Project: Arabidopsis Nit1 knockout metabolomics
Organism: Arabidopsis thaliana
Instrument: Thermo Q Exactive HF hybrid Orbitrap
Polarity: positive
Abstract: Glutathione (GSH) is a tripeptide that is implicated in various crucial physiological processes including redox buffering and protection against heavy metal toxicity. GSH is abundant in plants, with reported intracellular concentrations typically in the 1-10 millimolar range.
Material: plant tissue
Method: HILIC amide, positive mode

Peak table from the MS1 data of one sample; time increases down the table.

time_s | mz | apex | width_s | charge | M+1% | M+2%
129 | 147.1170 | 3.7e6 | 6 | 1 | 12 | -
129 | 180.0868 | 3.5e6 | 6 | 1 | 8 | -
129 | 121.1013 | 1.8e6 | 4 | 1 | 10 | -
129 | 105.0701 | 1.4e6 | 7 | - | - | -
129 | 179.1432 | 1.0e6 | 7 | - | - | -
129 | 97.0286 | 9.5e5 | 7 | - | - | -
129 | 97.0649 | 9.3e5 | 7 | - | - | -
130 | 155.1544 | 4.2e6 | 2 | 1 | 9 | -
130 | 118.0652 | 2.5e6 | 5 | - | - | -
130 | 205.0710 | 1.5e6 | 6 | - | - | -
130 | 195.0622 | 2.1e6 | 3 | - | - | -
131 | 322.3067 | 1.4e6 | 2 | 1 | 17 | -
131 | 280.1393 | 1.4e6 | 5 | 1 | 21 | -
131 | 360.0192 | 9.6e5 | 3 | - | - | -
132 | 136.0619 | 4.5e6 | 4 | 1 | 3 | -
132 | 409.1628 | 3.2e6 | 4 | 1 | 17 | -
132 | 149.1326 | 2.2e6 | 5 | 1 | 13 | -
132 | 135.0805 | 1.7e6 | 5 | 1 | 12 | -
132 | 102.0551 | 1.7e6 | 2 | - | - | -
132 | 393.1889 | 1.7e6 | 4 | 1 | 19 | -
132 | 103.9556 | 1.6e6 | 7 | - | - | -
132 | 416.2646 | 1.5e6 | 4 | 1 | 22 | -
132 | 74.5225 | 1.4e6 | 4 | - | - | -
132 | 101.0599 | 1.2e6 | 6 | - | - | -
132 | 92.0370 | 1.1e6 | 6 | - | - | -
132 | 404.1559 | 1.1e6 | 7 | 1 | 21 | -
132 | 310.1323 | 9.6e5 | 5 | - | - | -
132 | 74.5239 | 8.9e5 | 4 | - | - | -
132 | 263.1129 | 8.5e5 | 5 | - | - | -
132 | 366.2127 | 4.2e6 | 8 | 1 | 17 | -
133 | 121.9663 | 9.3e5 | 9 | - | - | -
134 | 376.1969 | 2.5e6 | 6 | 1 | 21 | -
135 | 268.1394 | 2.5e6 | 5 | 1 | 13 | -
135 | 197.1174 | 1.8e6 | 6 | 1 | 10 | -
135 | 88.0758 | 3.6e6 | 2 | - | - | -
135 | 319.1503 | 2.5e6 | 5 | 1 | 16 | -
135 | 350.2178 | 1.4e6 | 5 | 1 | 19 | -
135 | 187.1331 | 1.3e6 | 7 | 1 | 12 | -
135 | 266.1601 | 9.3e5 | 5 | - | - | -
135 | 385.1860 | 8.4e5 | 13 | - | - | -
136 | 118.0652 | 2.2e6 | 3 | - | - | -
137 | 88.0758 | 3.6e6 | 3 | 1 | 6 | -
137 | 282.1550 | 3.6e6 | 7 | 1 | 12 | -
137 | 533.2422 | 1.5e6 | 4 | 1 | 31 | -
137 | 206.0662 | 1.3e6 | 6 | - | - | -
137 | 193.1589 | 8.4e5 | 6 | - | - | -
137 | 173.0711 | 5.5e6 | 5 | 1 | 15 | -
137 | 175.1483 | 2.9e6 | 5 | 1 | 14 | -
137 | 370.1218 | 2.2e6 | 9 | - | - | -
139 | 431.3927 | 5.4e6 | 4 | 1 | 29 | -
139 | 418.2076 | 4.0e6 | 5 | 1 | 21 | -
139 | 239.1280 | 2.1e6 | 5 | 1 | 15 | -
139 | 91.0543 | 1.8e6 | 5 | 1 | 7 | -
139 | 189.0395 | 1.5e6 | 37 | - | - | -
139 | 316.2122 | 1.4e6 | 3 | 1 | 19 | -
139 | 186.0763 | 1.0e6 | 6 | - | - | -
140 | 127.0503 | 4.7e6 | 6 | 1 | 5 | -
140 | 223.1331 | 3.4e6 | 9 | - | - | -
140 | 345.1449 | 1.5e6 | 6 | - | - | -
140 | 528.2812 | 1.1e6 | 9 | - | - | -
140 | 146.9805 | 4.1e6 | 31 | - | - | -
141 | 103.0577 | 4.0e6 | 2 | - | - | -
141 | 116.1435 | 1.5e6 | 2 | - | - | -
142 | 207.1785 | 1.2e6 | 2 | - | - | -
142 | 170.1177 | 6.3e6 | 59 | - | - | -
142 | 159.0952 | 3.0e6 | 2 | - | - | -
142 | 184.0606 | 1.8e6 | 11 | 1 | 9 | -
142 | 146.0602 | 1.6e6 | 8 | 1 | 8 | -
142 | 121.0683 | 1.5e6 | 4 | - | - | -
142 | 183.0654 | 1.4e6 | 11 | - | - | -
142 | 157.0973 | 1.2e6 | 14 | - | - | -
142 | 92.0370 | 1.2e6 | 4 | - | - | -
142 | 170.0813 | 1.1e6 | 5 | - | - | -
142 | 290.0695 | 1.0e6 | 9 | - | - | -
142 | 363.1562 | 9.3e5 | 5 | 1 | 20 | -
142 | 332.1707 | 8.8e5 | 5 | 1 | 20 | -
142 | 205.1225 | 8.4e5 | 7 | - | - | -
142 | 402.2126 | 8.1e5 | 8 | 1 | 24 | -
143 | 310.1651 | 4.4e6 | 2 | 1 | 17 | -
143 | 283.1213 | 1.8e6 | 4 | 1 | 10 | -
143 | 535.1815 | 1.6e6 | 10 | 1 | 33 | -
143 | 362.1448 | 1.5e6 | 5 | - | - | -
143 | 207.0766 | 1.2e6 | 7 | - | - | -
143 | 209.0810 | 1.0e6 | 18 | - | - | -
143 | 142.1228 | 8.6e5 | 22 | - | - | -
144 | 316.2121 | 2.9e6 | 3 | 1 | 21 | -
144 | 403.3614 | 6.7e6 | 4 | 1 | 24 | 3
144 | 177.0741 | 1.8e6 | 5 | - | - | -
145 | 130.0500 | 4.2e6 | 17 | - | - | -
145 | 88.0758 | 3.6e6 | 8 | - | - | -
145 | 129.1023 | 2.4e6 | 11 | 1 | 7 | -
145 | 188.0919 | 1.1e6 | 10 | - | - | -
145 | 195.0621 | 9.0e5 | 5 | - | - | -
145 | 239.0916 | 5.4e6 | 7 | - | - | -
145 | 242.0872 | 4.3e6 | 36 | - | - | -
145 | 118.0652 | 2.7e6 | 8 | - | - | -
145 | 316.1394 | 2.4e6 | 7 | 1 | 15 | -
145 | 310.0238 | 1.2e6 | 8 | - | - | -
145 | 266.1600 | 2.1e6 | 5 | 1 | 11 | -
146 | 368.0835 | 2.0e6 | 6 | 1 | 18 | -
146 | 122.0965 | 1.2e6 | 35 | - | - | -
146 | 147.0442 | 9.1e5 | 6 | - | - | -
147 | 284.1495 | 1.2e6 | 2 | - | - | -
147 | 149.1366 | 1.7e6 | 3 | - | - | -
148 | 120.0445 | 1.1e6 | 3 | - | - | -
148 | 137.0962 | 2.8e6 | 5 | 1 | 12 | -
149 | 346.0773 | 3.8e6 | 26 | - | - | -
149 | 254.1389 | 2.5e6 | 2 | 1 | 11 | -
149 | 328.0666 | 2.5e6 | 9 | 1 | 17 | -
149 | 101.0598 | 2.3e6 | 2 | - | - | -
149 | 257.1022 | 2.3e6 | 7 | - | - | -
149 | 155.0703 | 1.9e6 | 8 | 1 | 6 | -
149 | 431.3926 | 1.6e6 | 2 | 1 | 22 | -
149 | 388.2031 | 1.6e6 | 12 | 1 | 20 | -
149 | 322.1863 | 1.3e6 | 4 | 1 | 8 | -
149 | 92.0370 | 1.2e6 | 6 | - | - | -
149 | 464.2132 | 1.1e6 | 5 | 1 | 27 | -
149 | 138.0551 | 1.0e6 | 5 | - | - | -
149 | 124.0871 | 9.3e5 | 8 | - | - | -
149 | 137.0599 | 8.6e5 | 12 | - | - | -
149 | 119.1068 | 4.4e6 | 5 | - | - | -
149 | 164.0741 | 2.3e6 | 3 | - | - | -
149 | 144.1385 | 1.6e6 | 4 | - | - | -
149 | 225.0752 | 9.2e5 | 7 | - | - | -
149 | 148.0470 | 8.2e5 | 4 | - | - | -
150 | 136.0619 | 9.4e5 | 6 | - | - | -
150 | 281.1597 | 5.1e6 | 5 | 1 | 13 | -
150 | 88.0760 | 3.2e6 | 3 | - | - | -
150 | 153.1387 | 9.7e5 | 4 | - | - | -
151 | 107.0856 | 2.2e6 | 5 | - | - | -
152 | 271.1655 | 4.7e6 | 18 | - | - | -
152 | 180.0868 | 2.8e6 | 8 | 1 | 6 | -
152 | 292.1029 | 2.0e6 | 5 | 1 | 12 | -
152 | 302.1601 | 2.0e6 | 6 | - | - | -
152 | 403.3614 | 1.7e6 | 2 | 1 | 23 | -
152 | 221.1175 | 1.5e6 | 7 | 1 | 19 | -
152 | 123.0441 | 9.0e5 | 8 | - | - | -
152 | 119.1260 | 8.7e5 | 2 | - | - | -
152 | 369.1911 | 1.7e6 | 7 | 1 | 24 | -
152 | 145.0497 | 1.3e6 | 12 | - | - | -
152 | 268.1393 | 1.1e6 | 8 | - | - | -
152 | 127.0391 | 9.2e5 | 14 | - | - | -
153 | 128.1435 | 2.9e6 | 3 | 1 | 10 | -
153 | 285.0972 | 2.4e6 | 7 | 1 | 18 | -
153 | 149.0962 | 2.0e6 | 7 | - | - | -
153 | 167.1068 | 1.9e6 | 7 | 1 | 12 | -
153 | 151.0755 | 8.4e5 | 6 | - | - | -
153 | 178.1341 | 8.2e5 | 3 | - | - | -
153 | 208.1415 | 6.7e6 | 6 | 1 | 8 | -
153 | 189.1275 | 4.3e6 | 7 | 1 | 16 | -
153 | 147.1169 | 2.5e6 | 7 | - | - | -
153 | 123.0805 | 2.2e6 | 7 | - | - | -
153 | 203.1579 | 2.2e6 | 2 | - | - | -
153 | 179.1432 | 2.2e6 | 6 | - | - | -
153 | 234.1338 | 2.1e6 | 5 | 1 | 12 | -
153 | 85.0285 | 1.0e6 | 8 | - | - | -
154 | 205.0709 | 1.0e6 | 6 | - | - | -
154 | 121.1013 | 1.3e6 | 7 | - | - | -
154 | 409.1837 | 1.3e6 | 5 | - | - | -
154 | 119.0857 | 8.1e5 | 10 | - | - | -
154 | 165.1276 | 6.6e6 | 6 | 1 | 13 | -
154 | 161.1108 | 4.0e6 | 2 | - | - | -
154 | 183.1382 | 3.7e6 | 7 | - | - | -
154 | 107.0856 | 3.1e6 | 4 | - | - | -
154 | 425.1576 | 2.2e6 | 6 | 1 | 30 | -
154 | 432.2595 | 1.1e6 | 5 | - | - | -
154 | 105.0700 | 1.0e6 | 8 | - | - | -
154 | 458.2178 | 8.9e5 | 2 | - | - | -
155 | 146.1177 | 2.6e6 | 3 | - | - | -
155 | 102.1310 | 3.8e6 | 5 | - | - | -
155 | 190.1076 | 9.5e5 | 5 | - | - | -
156 | 209.1538 | 6.8e6 | 12 | 1 | 11 | -
156 | 371.2068 | 6.7e6 | 8 | 1 | 26 | -
156 | 359.1704 | 6.1e6 | 7 | 1 | 19 | -
156 | 237.1123 | 5.2e6 | 6 | 1 | 11 | -
156 | 133.1013 | 4.4e6 | 7 | 1 | 12 | -
156 | 116.0707 | 3.4e6 | 21 | - | - | -
156 | 137.0962 | 2.6e6 | 10 | - | - | -
156 | 375.3300 | 2.5e6 | 2 | - | - | -
156 | 342.2126 | 2.4e6 | 5 | 1 | 17 | -
156 | 376.1969 | 1.7e6 | 10 | - | - | -
156 | 298.0560 | 1.5e6 | 5 | - | - | -
156 | 305.1499 | 1.0e6 | 17 | - | - | -
156 | 449.1446 | 9.1e5 | 3 | - | - | -
156 | 382.1179 | 8.1e5 | 19 | - | - | -
157 | 121.0721 | 1.1e6 | 5 | - | - | -
157 | 139.1231 | 9.6e5 | 3 | - | - | -
158 | 274.1221 | 8.9e5 | 6 | - | - | -
158 | 102.1247 | 9.8e5 | 3 | - | - | -
158 | 62.0433 | 9.4e5 | 7 | - | - | -
158 | 189.1421 | 8.6e5 | 2 | - | - | -
159 | 381.1144 | 4.6e6 | 21 | - | - | -
159 | 288.1444 | 3.1e6 | 6 | - | - | -
159 | 284.1132 | 3.0e6 | 6 | 1 | 15 | -
159 | 442.1712 | 2.6e6 | 6 | 1 | 23 | -
159 | 207.0767 | 2.4e6 | 6 | 1 | 15 | -
159 | 262.0713 | 2.2e6 | 9 | 1 | 15 | -
159 | 196.0641 | 2.1e6 | 53 | - | - | -
159 | 366.2126 | 1.6e6 | 7 | - | - | -
159 | 526.2652 | 1.5e6 | 5 | - | - | -
